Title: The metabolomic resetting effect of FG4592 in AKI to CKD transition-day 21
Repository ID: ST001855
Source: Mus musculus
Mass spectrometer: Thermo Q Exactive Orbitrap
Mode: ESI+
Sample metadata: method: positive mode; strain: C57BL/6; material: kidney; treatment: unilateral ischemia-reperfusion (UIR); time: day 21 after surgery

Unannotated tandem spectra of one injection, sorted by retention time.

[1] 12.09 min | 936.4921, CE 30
86.0968|100% 70.0657|86% 72.0811|73% 136.0752|73% 786.1988|62% 538.3208|51% 353.4229|46% 179.0297|46% 256.0485|46% 96.9376|41%

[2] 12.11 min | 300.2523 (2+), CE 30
102.0915|100% 416.3362|74% 123.1168|43% 298.3103|31% 62.0607|30% 417.3398|18% 282.2787|18% 81.0702|18% 258.2688|16% 145.0493|16%

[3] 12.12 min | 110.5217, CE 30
87.0043|100% 97.0098|52% 96.0095|38% 88.0045|24% 69.0704|17% 106.0150|11% 55.0550|4% 68.0499|4%

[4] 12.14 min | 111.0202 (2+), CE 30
87.0044|100% 97.0097|64% 96.0096|36% 88.0045|31% 113.9637|24% 88.5033|23% 69.0704|22% 131.9741|19% 98.5122|19% 115.9640|14%

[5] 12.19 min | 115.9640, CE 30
70.0656|100% 72.0449|3% 74.0605|3%

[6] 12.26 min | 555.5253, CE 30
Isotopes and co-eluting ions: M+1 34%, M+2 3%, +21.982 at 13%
282.2594|100% 281.2629|12% 256.2628|12% 283.2627|8% 555.5255|6%

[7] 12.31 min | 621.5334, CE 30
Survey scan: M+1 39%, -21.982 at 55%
621.5342|100% 69.0605|4% 69.0562|2% 184.0729|1%

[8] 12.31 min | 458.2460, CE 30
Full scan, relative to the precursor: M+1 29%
267.0793|100% 140.0678|25% 335.1781|22% 254.1282|19% 366.1968|18% 322.2272|15% 268.0826|8% 380.2676|6% 237.0689|5% 345.1129|5%

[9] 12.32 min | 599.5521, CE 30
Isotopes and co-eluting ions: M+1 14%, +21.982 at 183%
282.2594|100% 326.2856|26% 281.2632|11% 300.2892|10% 283.2624|7% 325.2885|4% 599.5548|4% 81.0702|3%

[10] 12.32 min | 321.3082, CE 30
258.2694|100% 321.3082|63% 257.2662|32% 256.2628|26% 259.2720|13% 302.2955|11% 88.0760|9% 102.0915|5% 89.0792|4%

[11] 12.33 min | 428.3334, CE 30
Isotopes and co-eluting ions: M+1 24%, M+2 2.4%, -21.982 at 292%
428.3337|100% 329.1865|1%

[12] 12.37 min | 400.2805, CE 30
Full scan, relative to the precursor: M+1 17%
184.0731|100% 57.0708|62% 71.0858|60% 356.2466|47% 354.2315|44% 85.1016|43% 334.8103|41% 56.9459|36% 56.9432|36%

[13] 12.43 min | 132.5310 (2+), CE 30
97.0097|100% 98.0074|80% 86.0968|71% 88.0045|53% 99.5124|51% 89.0022|45% 100.5101|45% 108.5176|29% 109.5152|24% 106.0149|19%

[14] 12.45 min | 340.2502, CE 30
241.1329|100% 228.1251|30% 309.2318|23% 255.1485|16% 211.1226|13% 242.1362|9% 197.1069|8% 340.2467|7% 184.0990|5% 229.1330|4%

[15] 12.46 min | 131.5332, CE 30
97.0097|100% 88.0045|56% 86.0968|48% 98.0074|23% 106.0149|17% 87.0043|15% 89.0022|14% 115.9641|13% 111.0202|11% 96.0096|6%

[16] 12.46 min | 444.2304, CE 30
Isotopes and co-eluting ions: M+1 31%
296.2242|100% 184.0992|66% 331.0980|37% 211.1226|23% 216.0709|22% 297.2271|12% 185.1030|5% 332.1025|5%

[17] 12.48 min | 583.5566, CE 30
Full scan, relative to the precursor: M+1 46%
296.2752|100% 295.2786|14% 270.2786|12% 297.2784|9% 114.0721|8% 155.0100|6% 71.0860|6% 57.0705|6% 583.5571|5% 85.1014|4%

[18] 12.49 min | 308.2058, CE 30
129.0729|100% 171.1195|54% 133.1041|26% 91.0579|13% 121.0283|13% 143.0885|11% 56.0502|10% 211.1223|9% 176.1098|9% 102.0737|8%

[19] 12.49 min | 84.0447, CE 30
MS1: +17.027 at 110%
84.0448|100% 56.0502|18%

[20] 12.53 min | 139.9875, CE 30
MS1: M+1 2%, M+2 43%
100.0759|100% 116.9719|23% 98.9844|11% 139.9876|4% 74.0969|3%

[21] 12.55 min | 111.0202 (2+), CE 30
87.0043|100% 97.0097|95% 88.0045|47% 96.0095|34% 88.5033|33% 113.9637|25% 69.0704|22% 98.0074|21% 115.9642|19% 131.9744|17%

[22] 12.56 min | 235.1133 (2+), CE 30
124.0393|100% 194.0817|81% 387.1680|68% 235.1102|63% 57.0708|58% 105.0704|55% 92.6721|54% 193.0504|31% 177.0548|29% 148.0759|28%

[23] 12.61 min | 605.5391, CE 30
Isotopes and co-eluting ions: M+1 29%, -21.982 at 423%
605.5396|100% 184.0730|2% 296.2239|1%

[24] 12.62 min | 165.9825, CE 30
120.0807|100% 142.9666|29% 165.9826|6% 131.0490|4%

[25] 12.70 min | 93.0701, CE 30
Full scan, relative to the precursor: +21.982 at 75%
93.0702|100% 91.0545|83% 71.0296|44% 53.0393|33% 80.0347|31% 78.0375|3% 51.0237|3%

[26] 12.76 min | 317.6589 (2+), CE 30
71.0860|100% 314.0291|99% 57.0706|94% 332.0402|93% 240.0990|84% 95.0858|78% 85.1015|64% 256.2628|57% 60.0451|47% 256.0242|44%

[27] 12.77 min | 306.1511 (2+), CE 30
184.0731|100% 92.6732|94% 109.1012|73% 67.0547|64% 78.4525|58% 89.1602|57% 93.0696|56% 239.8825|54% 126.0556|54% 84.6741|51%

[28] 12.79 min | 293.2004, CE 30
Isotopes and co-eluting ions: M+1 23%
293.2006|100% 221.1064|2%

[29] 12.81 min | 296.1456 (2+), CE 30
256.2629|100% 183.0914|64% 197.1071|46% 57.0706|44% 71.0860|36% 95.0858|34% 256.0022|32% 330.0402|31% 184.0992|29% 81.0704|25%

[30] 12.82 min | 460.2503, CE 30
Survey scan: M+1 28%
283.1688|100% 339.2311|33% 284.1721|10% 340.2346|5%

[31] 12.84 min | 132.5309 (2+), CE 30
97.0098|100% 98.0074|76% 86.0968|59% 88.0046|53% 99.5124|50% 100.5101|47% 89.0022|40% 108.5176|32% 109.5153|24% 106.0149|17%

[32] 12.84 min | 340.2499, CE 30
241.1330|100% 228.1253|36% 296.2241|24% 309.2319|14% 211.1225|13% 242.1363|10% 197.1069|6% 283.1687|5% 229.1331|5% 340.2477|4%

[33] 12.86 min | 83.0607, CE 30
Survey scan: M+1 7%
56.0502|100% 83.0608|24% 55.0550|5% 70.0657|5% 74.0970|5% 59.0499|4%

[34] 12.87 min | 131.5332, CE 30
97.0097|100% 88.0045|57% 86.0968|32% 98.0074|27% 106.0149|15% 115.9641|13% 89.0022|13% 87.0043|12% 111.0203|9% 116.9720|5%

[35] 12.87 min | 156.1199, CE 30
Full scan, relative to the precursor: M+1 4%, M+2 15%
105.0732|100% 133.1042|37% 115.9642|33% 133.9745|18% 128.0889|9% 116.0707|8% 77.0423|7% 74.9380|7% 123.0834|5% 93.0369|4%

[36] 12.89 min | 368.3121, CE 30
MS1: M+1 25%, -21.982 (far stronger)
368.3129|100% 72.0813|1%

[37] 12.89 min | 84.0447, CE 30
84.0448|100% 56.0502|16%

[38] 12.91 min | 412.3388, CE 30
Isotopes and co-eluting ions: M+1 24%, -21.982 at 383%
412.3390|100% 412.4532|1% 412.2252|1% 412.4304|1%

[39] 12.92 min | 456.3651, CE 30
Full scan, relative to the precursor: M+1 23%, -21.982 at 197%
456.3651|100% 50.7078|4% 184.0730|2% 50.7052|1%

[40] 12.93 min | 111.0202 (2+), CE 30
87.0043|100% 97.0097|98% 88.0045|62% 88.5033|49% 96.0095|38% 113.9637|27% 115.9641|24% 98.0074|24% 69.0704|19% 131.9738|18%

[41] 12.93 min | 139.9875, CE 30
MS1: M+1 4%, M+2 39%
100.0759|100% 116.9719|26% 98.9844|7% 139.9877|4% 57.9355|3%

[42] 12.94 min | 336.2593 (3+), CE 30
123.1168|100% 102.0915|97% 340.3199|65% 202.1070|48% 283.2625|45% 193.1383|43% 302.1958|36% 81.0703|36% 312.2527|23% 95.0858|20%

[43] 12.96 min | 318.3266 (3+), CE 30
318.3268|100% 106.0863|42% 71.0860|14% 332.0401|14% 314.0295|13% 107.0896|13% 240.0988|12% 85.1015|11% 88.0759|10% 95.0857|8%

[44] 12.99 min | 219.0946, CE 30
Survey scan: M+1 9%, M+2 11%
219.0945|100% 153.9364|3% 155.9330|2% 90.0552|2% 159.1164|1% 200.1276|1% 202.1073|1% 178.0992|1% 171.9468|1% 155.9746|1%

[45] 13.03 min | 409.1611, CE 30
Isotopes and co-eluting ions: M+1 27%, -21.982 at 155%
409.1613|100% 289.1035|1% 210.1848|1% 184.0725|1%

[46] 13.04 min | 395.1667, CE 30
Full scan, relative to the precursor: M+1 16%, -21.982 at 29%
395.1668|100% 184.0726|1%

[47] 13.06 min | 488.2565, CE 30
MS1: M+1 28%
375.1239|100% 443.2228|63% 228.1252|60% 340.2501|34% 241.1328|34% 260.0972|29% 488.2570|26% 328.1959|15% 376.1270|14% 344.1057|13%

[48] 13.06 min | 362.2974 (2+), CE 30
340.3202|100% 312.2526|90% 283.2626|84% 202.1071|75% 123.1167|53% 312.7541|37% 57.0706|34% 85.0652|33% 184.1329|31% 302.1954|27%

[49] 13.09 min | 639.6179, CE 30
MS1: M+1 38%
324.3062|100% 323.3094|13% 298.3097|10% 114.0720|9% 325.3097|9% 184.0731|7% 71.0861|5% 57.0706|5% 85.1016|3% 639.6233|3%

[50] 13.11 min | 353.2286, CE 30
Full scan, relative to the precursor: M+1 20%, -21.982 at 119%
353.2291|100% 312.3252|1%

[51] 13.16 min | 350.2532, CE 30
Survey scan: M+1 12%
171.1196|100% 133.1042|49% 143.0884|26% 156.1200|13% 135.0834|13% 172.1218|6% 105.0731|6% 56.0502|6% 109.0316|5%

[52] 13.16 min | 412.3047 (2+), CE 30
202.1071|100% 283.2625|74% 312.2526|73% 123.1168|68% 340.3202|61% 184.1330|37% 312.7544|33% 341.2421|24% 140.1431|24% 81.0702|22%

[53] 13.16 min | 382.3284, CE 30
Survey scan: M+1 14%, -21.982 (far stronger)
382.3284|100% 308.8998|1% 336.8931|1% 276.8743|1% 283.1430|1% 95.0856|1%

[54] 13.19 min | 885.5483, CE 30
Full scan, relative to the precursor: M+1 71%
547.2335|100% 607.2537|66% 184.0731|40% 606.2480|23% 579.2621|15% 548.2344|15% 86.0967|10% 608.2546|9% 316.3219|6% 104.1074|4%

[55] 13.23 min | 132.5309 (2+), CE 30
97.0097|100% 98.0074|81% 88.0045|56% 99.5124|54% 100.5101|44% 89.0022|42% 86.0968|38% 108.5176|30% 109.5153|26% 106.0149|16%

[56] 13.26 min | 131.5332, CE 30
97.0097|100% 88.0045|59% 98.0074|26% 86.0968|22% 106.0149|15% 115.9641|14% 89.0022|13% 87.0043|9% 111.0202|9% 116.9720|4%

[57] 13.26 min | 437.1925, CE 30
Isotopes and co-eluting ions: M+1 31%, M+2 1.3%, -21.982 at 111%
437.1927|100% 266.2840|3% 303.1199|2% 184.0729|2% 284.2947|1%

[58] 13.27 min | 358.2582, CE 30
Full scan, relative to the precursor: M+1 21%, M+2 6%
199.0450|100% 255.1073|99% 239.1124|32% 57.0706|27% 183.0501|23% 223.1177|17% 222.0608|13% 256.1090|11% 87.0443|10% 174.9725|8%

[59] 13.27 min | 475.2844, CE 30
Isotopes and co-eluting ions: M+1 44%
475.2848|100% 184.0731|2% 403.1909|2% 362.1964|1% 377.1755|1% 137.0454|1%

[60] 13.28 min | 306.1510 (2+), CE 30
92.6738|100% 81.0703|79% 518.7116|53% 345.4092|46% 347.0513|43% 207.3909|43% 57.0709|42% 68.9179|39%

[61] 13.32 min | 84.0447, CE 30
84.0448|100% 56.0502|17% 57.0342|1%

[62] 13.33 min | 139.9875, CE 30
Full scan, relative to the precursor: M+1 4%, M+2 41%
100.0759|100% 116.9719|30% 98.9843|8% 74.0970|4% 139.9873|4% 57.9355|3%

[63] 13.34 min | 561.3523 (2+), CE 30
89.0600|100% 104.1072|61% 133.0858|61% 119.0521|29% 93.0371|25% 147.0471|20% 184.0737|16% 389.3050|16% 87.0446|16% 110.0475|14%

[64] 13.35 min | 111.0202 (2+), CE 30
97.0097|100% 87.0044|66% 88.0045|52% 88.5033|40% 106.0150|22% 98.0073|21% 115.9641|21% 96.0096|20% 113.9638|19% 69.0704|16%

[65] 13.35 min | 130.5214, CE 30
97.0097|100% 84.0447|91% 88.0045|55% 87.0043|26% 106.0149|16% 111.0202|13% 115.9640|12% 96.0095|7% 113.9636|5% 85.0479|5%

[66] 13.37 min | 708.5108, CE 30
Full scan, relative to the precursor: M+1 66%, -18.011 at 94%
495.2654|100% 551.3278|58% 184.0735|33% 496.2657|17% 439.2022|15% 607.3914|14% 552.3299|10% 104.1070|4% 495.3380|4% 55.0299|3%

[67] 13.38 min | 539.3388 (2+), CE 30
104.1072|100% 184.0730|88% 89.0600|11% 86.0967|8% 185.0763|7% 133.0860|4% 102.0551|4%

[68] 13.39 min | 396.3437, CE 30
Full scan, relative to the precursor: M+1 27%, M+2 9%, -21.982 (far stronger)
396.3440|100% 396.4524|1% 396.4297|1%

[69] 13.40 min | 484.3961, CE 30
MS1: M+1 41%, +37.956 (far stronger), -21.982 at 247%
484.3964|100% 104.1070|3% 184.0730|1% 313.2718|1% 53.9339|1%

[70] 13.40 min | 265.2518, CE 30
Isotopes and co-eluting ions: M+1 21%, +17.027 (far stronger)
95.0858|100% 83.0858|98% 265.2511|98% 97.1014|79% 81.0703|78% 69.0704|78% 121.1010|67% 100.0759|65% 135.1166|59% 109.1012|56%

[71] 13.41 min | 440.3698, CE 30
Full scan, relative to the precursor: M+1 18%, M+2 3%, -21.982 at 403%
440.3704|100% 440.2436|1%

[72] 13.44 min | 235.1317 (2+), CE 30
193.1221|100% 57.0705|32% 170.9825|29% 194.0809|24% 194.1252|23% 193.9944|19% 92.6731|17% 104.1072|14% 194.9799|9% 105.0702|9%

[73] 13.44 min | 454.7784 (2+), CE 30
313.2732|100% 240.0990|94% 184.0732|79% 104.1072|69% 506.3599|37% 314.0285|26% 86.0967|24% 504.3444|20% 203.0209|17% 95.0858|16%

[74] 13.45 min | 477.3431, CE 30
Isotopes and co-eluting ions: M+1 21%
60.0451|100% 102.0915|44% 376.2587|12%

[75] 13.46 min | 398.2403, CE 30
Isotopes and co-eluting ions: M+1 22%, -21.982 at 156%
398.2407|100% 184.0729|1%

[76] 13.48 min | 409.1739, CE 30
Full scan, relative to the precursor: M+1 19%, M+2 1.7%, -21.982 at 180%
409.1741|100% 84.0812|1% 109.1013|1% 184.0731|1%

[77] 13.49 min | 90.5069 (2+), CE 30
72.0813|100% 70.0655|5% 73.0844|5% 72.0449|4% 55.0550|4%

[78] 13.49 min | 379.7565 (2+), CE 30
71.0860|100% 57.0705|99% 405.2139|97% 95.0857|75% 85.1015|67% 313.2729|54% 264.2679|52% 109.1012|48% 81.0703|45% 241.0211|39%

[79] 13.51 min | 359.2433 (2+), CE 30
255.1074|100% 199.0450|64% 239.1124|33% 256.1086|32% 57.0706|24% 183.0500|16% 200.0457|15% 223.1175|14% 240.1128|11% 122.0963|9%

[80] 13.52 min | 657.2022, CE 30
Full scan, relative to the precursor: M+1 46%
616.1759|100% 617.1785|24% 557.1628|22% 558.1666|5% 657.2018|4%

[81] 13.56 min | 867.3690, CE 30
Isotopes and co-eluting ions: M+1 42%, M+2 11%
453.1669|100% 454.1703|13% 184.0730|7%

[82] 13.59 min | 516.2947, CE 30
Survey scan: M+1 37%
60.0451|100% 102.0915|48%

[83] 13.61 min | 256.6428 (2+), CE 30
190.0006|100% 191.9958|72% 57.0706|60% 71.0861|51% 95.0858|36% 85.1016|34% 81.0703|24% 109.1013|22% 83.0859|22% 97.1014|16%

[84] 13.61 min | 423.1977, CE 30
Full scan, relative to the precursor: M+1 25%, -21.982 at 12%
423.1982|100% 85.0288|1%

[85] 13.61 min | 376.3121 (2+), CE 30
102.0915|100% 368.3516|54% 123.1168|51% 302.1958|35% 311.2939|32% 62.0607|19% 369.3549|14% 568.4565|14% 81.0703|12% 376.3133|10%

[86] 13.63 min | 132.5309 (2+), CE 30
97.0098|100% 98.0074|73% 99.5124|54% 88.0045|52% 86.0968|49% 100.5101|46% 89.0022|41% 108.5176|31% 109.5152|26% 106.0149|17%

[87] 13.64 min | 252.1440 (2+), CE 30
201.0086|100% 57.0706|54% 71.0862|50% 224.0914|48% 95.0858|43% 170.9980|42% 85.1015|28% 81.0704|23% 191.0892|21% 219.0190|19%

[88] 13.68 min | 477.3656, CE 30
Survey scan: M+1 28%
250.1772|100% 437.1929|8% 251.1805|7% 337.2732|4%

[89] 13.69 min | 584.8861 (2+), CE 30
502.3286|100% 184.0730|49% 503.3321|30% 86.0968|30% 337.1671|19% 189.0052|13% 109.1013|13% 443.2542|12% 335.1573|10% 225.0415|10%

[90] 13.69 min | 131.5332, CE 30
97.0097|100% 88.0045|55% 86.0968|25% 98.0074|25% 106.0149|16% 89.0022|14% 115.9641|13% 111.0202|11% 78.9992|4% 107.0127|4%

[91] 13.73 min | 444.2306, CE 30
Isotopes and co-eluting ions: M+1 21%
296.2242|100% 197.1070|29% 297.2276|13% 331.0985|5% 184.0990|4% 216.0714|4% 328.1949|4% 229.0790|3%

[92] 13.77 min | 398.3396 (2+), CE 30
184.0731|100% 264.2679|51% 86.0968|11% 265.2714|10% 57.0706|7% 298.3093|6% 185.0766|6% 356.2460|6% 262.2525|5% 71.0861|5%

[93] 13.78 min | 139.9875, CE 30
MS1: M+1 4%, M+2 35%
100.0759|100% 116.9719|30% 98.9844|6% 139.9877|4% 74.0969|4% 57.9354|4%

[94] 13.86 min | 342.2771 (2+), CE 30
184.0731|100% 283.2625|54% 262.2524|53% 301.1404|22% 57.0706|13% 71.0860|13% 228.1252|13% 86.0966|11% 263.2560|9% 95.0859|9%

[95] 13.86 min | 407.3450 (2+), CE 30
184.0731|100% 264.2684|30% 86.0966|13% 57.0706|13% 71.0860|11% 85.1016|7% 69.0704|6% 109.1013|3% 478.3279|3% 124.9996|3%

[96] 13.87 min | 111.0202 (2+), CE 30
69.0704|100% 97.0097|79% 88.0045|37% 88.5034|37% 55.0550|24% 87.0045|17% 115.9642|17% 106.0147|15% 98.0073|14% 133.9744|10%

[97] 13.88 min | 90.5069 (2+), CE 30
72.0813|100% 70.0656|5% 73.0847|4% 55.0549|3%

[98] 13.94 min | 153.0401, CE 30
111.0202|100% 97.0097|82% 112.0179|69% 88.0045|58% 98.0074|56% 113.0345|42% 89.0022|37% 100.0144|24% 153.0403|20% 101.0111|17%

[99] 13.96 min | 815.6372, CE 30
184.0730|100% 185.0766|12% 86.0968|6%

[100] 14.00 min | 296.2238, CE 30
197.1070|100% 184.0992|80% 296.2238|31% 185.1071|21% 256.2630|12% 198.1104|9% 71.0860|5% 57.0706|5% 109.1012|4% 76.0397|3%

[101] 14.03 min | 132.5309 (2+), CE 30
97.0098|100% 98.0074|80% 86.0968|79% 88.0045|53% 99.5124|49% 100.5101|43% 89.0022|38% 108.5176|28% 109.5153|24% 106.0149|17%

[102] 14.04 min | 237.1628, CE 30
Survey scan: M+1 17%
195.8210|100% 186.1596|99% 193.8831|99% 96.9021|96% 138.0208|92% 78.0396|90%

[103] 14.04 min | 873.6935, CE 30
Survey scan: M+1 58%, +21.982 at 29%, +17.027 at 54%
694.7927|100% 303.8813|88% 86.1153|86% 333.8633|85% 223.1659|84% 301.2138|84% 223.1890|82% 463.4653|79% 175.1945|76%

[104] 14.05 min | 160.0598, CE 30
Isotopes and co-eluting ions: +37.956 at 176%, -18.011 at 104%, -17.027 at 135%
91.9594|100% 60.9977|84% 57.0119|83% 60.0283|80%

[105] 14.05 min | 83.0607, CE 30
63.7186|100% 51.6418|96% 60.8502|91% 77.3688|91% 52.6488|90% 53.1570|87% 65.8185|85% 67.4575|83% 56.8592|82%

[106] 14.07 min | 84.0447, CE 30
59.2321|100%

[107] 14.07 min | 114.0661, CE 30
96.0812|100% 52.0326|88% 61.0426|84% 50.9228|82%
